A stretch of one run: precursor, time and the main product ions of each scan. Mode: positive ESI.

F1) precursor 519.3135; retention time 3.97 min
            peak_mz  Relative intensity
=======================================
            261.133                 2.9
            305.158                 3.1
            319.135                72.6
            320.139                 9.6
            461.312                 3.5
            483.296                 6.8
            501.304                40.5
            502.304                 8.5
            503.305                 5.1
            519.312               100.0

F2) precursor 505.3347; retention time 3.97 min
            peak_mz  Relative intensity
=======================================
            107.082                 7.9
            136.079                 5.0
            144.069                 4.7
            151.083                 5.2
            153.055                 5.1
            175.148                 5.9
            185.095                 5.8
            189.127                 5.4
            195.052                 6.9
            198.184                11.7
            199.137                 5.5
            212.096                 5.9
            221.074                 8.4
            227.146                 5.1
            249.160                 5.4
            254.198                 5.3
            272.165                 5.2
            291.074                16.9
            305.168                 4.7
            389.191                 5.2
            469.328                 5.2
            505.332               100.0

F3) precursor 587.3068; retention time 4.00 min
            peak_mz  Relative intensity
=======================================
            116.073                 5.8
            178.051                 7.2
            213.124               100.0
            214.128                11.0
            234.113                84.0
            235.116                 8.6
            262.108                29.6
            263.111                 7.4
            585.318                 4.0

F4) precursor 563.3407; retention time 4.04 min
            peak_mz  Relative intensity
=======================================
            305.157                 2.8
            363.162                45.3
            364.167                 6.0
            469.319                 2.0
            487.331                 2.2
            505.337                 3.3
            506.332                 2.8
            527.317                16.2
            528.322                 2.5
            545.331                28.5
            546.330                 9.1
            547.326                 2.0
            563.341               100.0

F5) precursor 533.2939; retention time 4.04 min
            peak_mz  Relative intensity
=======================================
            130.052                 4.6
            149.098                 3.4
            206.126                 2.7
            208.092                 2.8
            213.065                 4.1
            215.053                 2.9
            261.129                 5.0
            262.130                 3.2
            319.136                39.6
            320.140                 6.5
            405.157                 2.6
            415.177                 3.3
            431.204                 2.7
            433.215                 5.7
            475.288                 4.3
            490.277                 2.8
            492.284                 4.9
            497.259                 3.0
            515.282                24.6
            516.278                 3.4
            531.287                 5.6
            533.293               100.0

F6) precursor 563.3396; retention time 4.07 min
            peak_mz  Relative intensity
=======================================
            136.075                 6.0
            140.070                 3.7
            143.115                 5.0
            145.033                 6.9
            199.142                 3.9
            234.059                 3.6
            281.070                10.4
            295.168                 4.3
            299.074                 4.7
            305.155                 4.2
            354.010                 3.6
            363.164                32.5
            364.159                13.9
            389.165                 4.3
            473.282                 4.6
            487.332                 4.8
            505.324                 6.5
            545.332                14.8
            546.291                 3.6
            546.328                 3.7
            561.253                 3.6
            563.340               100.0

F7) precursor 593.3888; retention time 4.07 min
            peak_mz  Relative intensity
=======================================
            137.134                 5.2
            147.080                 7.8
            167.143                 4.8
            175.099                 5.2
            177.064                 5.0
            187.077                 8.2
            229.124                 5.5
            244.075                 5.2
            246.168                 4.7
            299.088                11.4
            307.051                 6.4
            339.056                 4.8
            363.170                 4.4
            427.259                 5.7
            435.724                 4.7
            479.527                 4.4
            483.183                 4.8
            513.198                 5.9
            558.303                 6.8
            574.325                 5.3
            591.326                 7.4
            593.386               100.0

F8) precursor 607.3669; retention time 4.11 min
            peak_mz  Relative intensity
=======================================
             95.089                 2.3
            129.100                 2.2
            173.103                 2.3
            185.104                 2.2
            188.036                 2.4
            204.104                 2.7
            234.120                 3.1
            268.080                 2.6
            269.116                 2.2
            284.162                 3.9
            298.195                 2.3
            387.189                 2.3
            400.119                 2.7
            407.188                24.8
            408.197                 3.2
            476.288                 2.2
            549.363                 3.2
            571.341                 3.6
            589.352                17.7
            590.358                 7.5
            605.343                 4.1
            607.366               100.0

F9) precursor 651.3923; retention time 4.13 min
            peak_mz  Relative intensity
=======================================
            177.053                 1.0
            183.145                 0.9
            186.103                 1.2
            192.106                 1.2
            201.048                 1.0
            210.133                 1.1
            268.097                 3.1
            269.102                 1.8
            306.036                 0.9
            451.152                 1.2
            451.212                18.4
            452.218                 3.3
            575.363                 1.6
            593.388                 3.9
            594.395                 1.0
            615.367                 2.5
            616.381                 1.1
            633.382                20.6
            634.326                 1.2
            634.383                 6.6
            635.383                 2.3
            651.392               100.0

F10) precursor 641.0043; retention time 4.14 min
            peak_mz  Relative intensity
=======================================
            119.052                12.0
            144.996                11.7
            177.055                27.2
            178.998                11.7
            184.076                11.7
            201.123                12.7
            221.153                12.7
            225.095                11.5
            233.042                11.9
            278.082                11.7
            291.231                11.5
            301.104                14.4
            302.085                11.5
            321.227                11.2
            325.070                12.0
            349.215                12.7
            543.339                12.5
            582.021                12.2
            602.019               100.0
            603.035                22.9
            622.023                11.7
            638.372                18.4

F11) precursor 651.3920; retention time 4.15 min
            peak_mz  Relative intensity
=======================================
            135.081                 3.5
            137.059                 6.3
            173.093                 4.3
            184.077                 5.0
            234.081                 5.1
            268.101                 3.5
            291.133                 3.5
            291.202                 4.8
            293.214                 7.6
            387.167                 3.8
            451.207                16.0
            452.226                 3.8
            465.262                 3.7
            467.701                 3.8
            491.147                 4.2
            497.282                 4.7
            539.520                 4.2
            591.383                 4.1
            615.377                 3.9
            622.036                 3.7
            633.380                16.2
            651.394               100.0

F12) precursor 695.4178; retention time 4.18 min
            peak_mz  Relative intensity
=======================================
             99.046                 3.9
            124.092                 3.3
            130.066                 4.4
            178.032                 3.5
            195.066                 5.0
            198.190                 4.7
            245.123                 3.6
            252.174                 4.2
            270.003                 3.3
            299.090                 3.5
            338.069                 3.6
            357.156                 3.3
            454.248                 3.3
            495.245                 6.4
            496.249                 3.7
            549.264                 3.5
            589.901                 4.6
            619.407                 3.4
            637.422                 5.7
            659.403                 7.0
            677.405                21.9
            695.419               100.0

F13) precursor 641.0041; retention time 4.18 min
            peak_mz  Relative intensity
=======================================
            146.121                 8.0
            165.090                 9.6
            177.057                30.6
            189.122                11.0
            211.109                 9.7
            221.130                 8.6
            256.096                 8.4
            291.192                14.1
            293.206                 7.8
            299.204                 8.3
            305.090                 8.9
            325.205                 8.7
            429.235                 9.7
            540.019                15.2
            543.308                 8.0
            582.029                 7.8
            602.021               100.0
            603.032                14.8
            622.032                10.2
            637.423                 9.2
            638.421                25.5
            639.421                11.8

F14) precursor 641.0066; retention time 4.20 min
            peak_mz  Relative intensity
=======================================
            177.057                 9.6
            230.158                 8.3
            269.973                 8.8
            290.057                 9.7
            398.258                 8.8
            404.228                 9.8
            407.190                11.8
            422.320                 8.5
            459.288                 9.4
            480.304                 9.8
            508.281                 8.9
            544.214                 8.3
            602.025               100.0
            603.030                17.3
            604.062                 8.7
            607.270                10.2
            610.281                 9.3
            619.961                 9.1
            622.022                 8.3
            626.237                10.2
            639.392                10.1
            641.002                14.0

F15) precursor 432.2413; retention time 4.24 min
            peak_mz  Relative intensity
=======================================
            111.083                10.6
            121.067                15.3
            121.105                10.0
            149.098                33.4
            163.038                 9.2
            163.112                34.5
            177.057                18.1
            177.128                 9.8
            193.123                10.3
            196.115                10.0
            198.190                13.8
            209.119                59.9
            210.123                12.4
            217.102                17.1
            229.193                 9.5
            242.122                32.3
            257.102                11.4
            258.151                13.8
            275.111               100.0
            275.199                21.8
            293.212                57.5
            413.227                13.3

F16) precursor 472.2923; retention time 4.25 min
            peak_mz  Relative intensity
=======================================
            101.026                 7.3
            123.119                13.5
            157.088                 7.3
            159.067                14.5
            159.121                 7.3
            162.078                 4.5
            189.087                 4.2
            197.097                 4.6
            201.112                17.5
            202.104                 5.9
            216.124               100.0
            217.125                11.8
            243.143                 6.5
            258.169                57.7
            259.172                 8.9
            275.112                37.7
            281.155                 4.3
            284.188                 4.8
            331.187                 5.1
            371.214                 6.7
            457.279                23.0
            472.297                 9.5

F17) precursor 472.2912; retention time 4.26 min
            peak_mz  Relative intensity
=======================================
            101.025                 9.1
            123.119                36.1
            145.050                11.0
            159.065                17.9
            162.076                13.1
            171.119                13.1
            183.172                 9.5
            201.112                16.0
            202.109                40.1
            216.124                67.1
            258.168                46.9
            259.174                10.1
            275.113               100.0
            281.159                 9.9
            284.187                 8.8
            324.213                12.2
            331.183                 9.4
            371.218                27.1
            372.227                13.3
            399.273                 9.6
            457.279                47.7
            472.295                17.3

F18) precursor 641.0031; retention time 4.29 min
            peak_mz  Relative intensity
=======================================
            140.067                17.4
            141.073                12.5
            145.023                22.7
            159.097                13.7
            179.029                11.5
            207.074                11.9
            208.132                11.7
            231.090                12.5
            296.087                14.0
            301.120                17.7
            331.133                12.4
            365.151                11.5
            414.953                11.7
            430.115                14.4
            448.744                13.7
            451.260                12.2
            557.252                12.5
            582.023                18.0
            588.988                12.5
            602.023               100.0
            603.024                28.4
            639.244                14.4

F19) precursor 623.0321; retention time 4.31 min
            peak_mz  Relative intensity
=======================================
            287.947                 4.5
            289.944                 6.4
            311.946                 4.7
            329.959                 4.2
            331.954                12.1
            333.950                 4.3
            351.961                 8.5
            373.964                 4.5
            393.970                22.8
            413.976                16.2
            415.973                12.1
            455.988                20.4
            457.982                 6.0
            475.993                23.0
            477.989                41.7
            478.989                 4.9
            540.006               100.0
            541.011                13.6
            558.018                34.6
            559.024                 4.3
            623.032                89.2

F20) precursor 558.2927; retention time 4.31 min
            peak_mz  Relative intensity
=======================================
            198.190                 4.3
            380.244                 5.8
            408.241                45.0
            409.243                12.4
            426.250               100.0
            427.252                25.6

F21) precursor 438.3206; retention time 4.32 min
            peak_mz  Relative intensity
=======================================
            123.119                 7.9
            145.027                30.5
            146.039                 9.0
            161.134                12.1
            177.056                80.5
            178.059                 8.3
            179.069                 7.9
            189.091                 9.2
            195.148                10.1
            201.056                 8.5
            207.123                10.3
            251.146                 9.4
            283.173                12.8
            293.082                13.6
            298.205                54.6
            299.172                 9.9
            325.097                10.8
            338.233               100.0
            339.241                20.1
            351.095                13.7
            388.247                 8.0
            438.322                35.4

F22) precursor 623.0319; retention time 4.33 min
            peak_mz  Relative intensity
=======================================
            269.937                 4.2
            289.944                 7.3
            331.955                 9.7
            351.960                 9.4
            353.956                 4.1
            393.969                22.4
            413.977                12.3
            415.972                13.2
            455.988                21.8
            457.985                 7.1
            475.994                24.1
            477.989                37.5
            540.006               100.0
            541.008                12.7
            558.017                31.3
            623.032                90.2

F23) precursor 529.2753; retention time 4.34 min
            peak_mz  Relative intensity
=======================================
            202.111                 2.1
            403.210                50.2
            404.209                 7.3
            527.257                 2.5
            529.277               100.0

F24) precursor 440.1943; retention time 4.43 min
            peak_mz  Relative intensity
=======================================
            117.032                 6.8
            145.029                33.9
            177.055               100.0
            178.058                14.8
            187.038                 4.3
            192.027                 4.5
            283.173                 4.9
            308.069                11.4
            311.204                 5.4
            319.204                 4.2
            351.086                10.7
            422.162                 7.7
            440.189                 9.6

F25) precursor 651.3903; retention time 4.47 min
            peak_mz  Relative intensity
=======================================
            141.130                 2.8
            147.046                 2.9
            149.060                 4.3
            149.094                 2.7
            162.074                 3.2
            177.055                10.1
            192.070                 3.7
            201.090                 3.8
            216.127                 4.0
            275.132                 3.0
            296.092                 3.1
            325.043                 3.6
            327.189                 2.9
            349.169                 2.7
            391.192                 2.8
            405.086                 2.8
            451.212                10.9
            593.370                 4.0
            601.999                 2.8
            633.399                 9.6
            634.401                 3.3
            651.393               100.0

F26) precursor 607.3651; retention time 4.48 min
            peak_mz  Relative intensity
=======================================
            110.070                 5.4
            120.079                11.3
            169.134                 5.1
            177.060                 7.7
            189.068                 5.3
            191.143                 5.6
            201.125                27.0
            213.123                 5.0
            220.096                 5.3
            220.130                 6.1
            250.066                 8.1
            252.157                 4.8
            271.134                 4.7
            299.064                 5.1
            407.159                 4.7
            407.190                38.8
            549.355                 7.4
            550.358                 7.7
            589.352                21.1
            590.358                 5.0
            605.357                11.3
            607.370               100.0

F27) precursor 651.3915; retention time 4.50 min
            peak_mz  Relative intensity
=======================================
            109.102                 3.4
            152.049                 3.7
            175.041                 3.6
            177.053                 7.3
            178.055                 5.2
            187.146                 4.6
            198.194                 3.4
            202.110                 5.5
            227.034                 3.6
            300.117                 3.7
            316.247                 3.6
            330.134                 3.4
            429.293                 3.7
            451.216                10.1
            497.001                 3.9
            548.289                 4.4
            581.046                 3.4
            593.379                 4.1
            633.375                 6.5
            634.375                 5.5
            649.384                 6.6
            651.393               100.0

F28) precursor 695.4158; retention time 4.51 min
            peak_mz  Relative intensity
=======================================
             97.104                 7.1
            177.069                 6.1
            178.051                 5.0
            181.139                 7.3
            185.104                 5.2
            195.113                 5.0
            215.103                 6.8
            220.095                10.5
            231.145                 4.8
            260.146                 4.7
            268.020                 5.2
            297.126                 5.6
            309.192                 4.7
            326.242                 4.8
            365.202                 4.8
            385.193                 5.1
            407.236                 5.0
            495.239                 4.7
            622.038                 6.4
            677.424                 7.5
            678.422                 6.5
            695.419               100.0

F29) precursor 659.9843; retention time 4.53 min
            peak_mz  Relative intensity
=======================================
            140.066                 7.1
            145.032                10.0
            149.136                 6.0
            177.056               100.0
            178.062                15.4
            192.069                10.7
            216.133                 7.9
            263.139                 5.3
            265.151                12.0
            289.160                 5.2
            299.081                 5.9
            317.208                 5.2
            323.088                 6.7
            325.106                 8.4
            383.259                 5.8
            419.281                 6.4
            439.179                12.2
            454.253                 6.0
            456.217                 5.3
            602.029                13.2
            641.006                 6.2
            641.495                 6.5

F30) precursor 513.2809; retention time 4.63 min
            peak_mz  Relative intensity
=======================================
            142.050                 3.3
            155.017                 3.2
            170.141                 3.3
            188.037                 3.9
            206.118                 3.4
            236.115                 3.4
            269.110                 3.6
            271.047                 3.7
            296.121                 3.6
            300.131                 5.0
            303.114                 3.3
            357.203                 3.9
            362.164                 3.5
            373.152                 3.7
            387.213                59.2
            388.218                 9.7
            403.211                 9.3
            449.260                 5.4
            495.277                 4.5
            497.287                 5.6
            511.269                10.6
            513.282               100.0

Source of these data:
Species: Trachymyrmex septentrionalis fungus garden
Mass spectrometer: maXis
Material: fungus garden
Method: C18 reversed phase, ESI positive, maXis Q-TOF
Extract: dichloromethane:methanol 2:1
Title: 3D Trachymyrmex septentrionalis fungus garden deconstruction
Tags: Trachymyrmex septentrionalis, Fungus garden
